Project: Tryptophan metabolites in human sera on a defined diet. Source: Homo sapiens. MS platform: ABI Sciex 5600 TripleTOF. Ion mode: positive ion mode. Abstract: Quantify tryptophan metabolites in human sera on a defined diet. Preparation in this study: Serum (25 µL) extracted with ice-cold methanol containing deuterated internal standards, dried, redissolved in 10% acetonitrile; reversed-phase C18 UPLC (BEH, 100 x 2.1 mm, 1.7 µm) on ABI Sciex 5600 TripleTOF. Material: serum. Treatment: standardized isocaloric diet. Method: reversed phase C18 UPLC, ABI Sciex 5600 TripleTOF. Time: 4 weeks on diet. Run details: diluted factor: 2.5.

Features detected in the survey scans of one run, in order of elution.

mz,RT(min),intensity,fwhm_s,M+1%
185.003,2.65,6.1e1,34,-
188.075,2.65,5.7e1,23,-
155.096,2.69,1.7e2,25,-
218.950,2.69,1.5e2,16,-
175.995,2.69,1.5e2,28,-
171.081,2.69,1.4e2,14,-
167.087,2.69,1.3e2,14,-
392.335,2.69,9.2e1,23,-
119.098,2.69,8.8e1,28,-
169.114,2.72,7.5e2,14,-
271.294,2.72,7.3e1,32,-
60.085,2.72,2.9e1,25,-
169.115,2.76,2.2e2,18,-
171.164,2.76,2.0e2,16,-
84.966,2.76,2.0e2,32,-
163.128,2.76,1.6e2,14,-
134.081,2.76,1.5e2,16,-
100.942,2.76,1.5e2,16,-
383.342,2.76,1.4e2,9,-
465.500,2.76,1.4e2,21,-
153.141,2.76,1.2e2,18,-
239.262,2.76,1.0e2,25,-
104.018,2.76,9.2e1,37,-
125.976,2.76,9.1e1,21,-
193.940,2.76,8.8e1,37,-
190.126,2.76,8.1e1,14,-
194.101,2.76,7.6e1,11,-
172.117,2.76,7.2e1,14,-
150.944,2.76,5.5e1,16,-
148.056,2.76,5.5e1,18,-
218.890,2.76,5.3e1,21,-
135.130,2.76,4.2e1,18,-
188.111,2.80,7.0e1,32,-
181.113,2.80,6.9e1,18,-
156.003,2.84,3.1e2,9,-
143.050,2.84,1.7e2,9,-
177.073,2.84,1.3e2,14,-
161.027,2.84,1.1e2,18,-
143.095,2.84,7.2e1,41,-
131.129,2.84,6.3e1,44,-
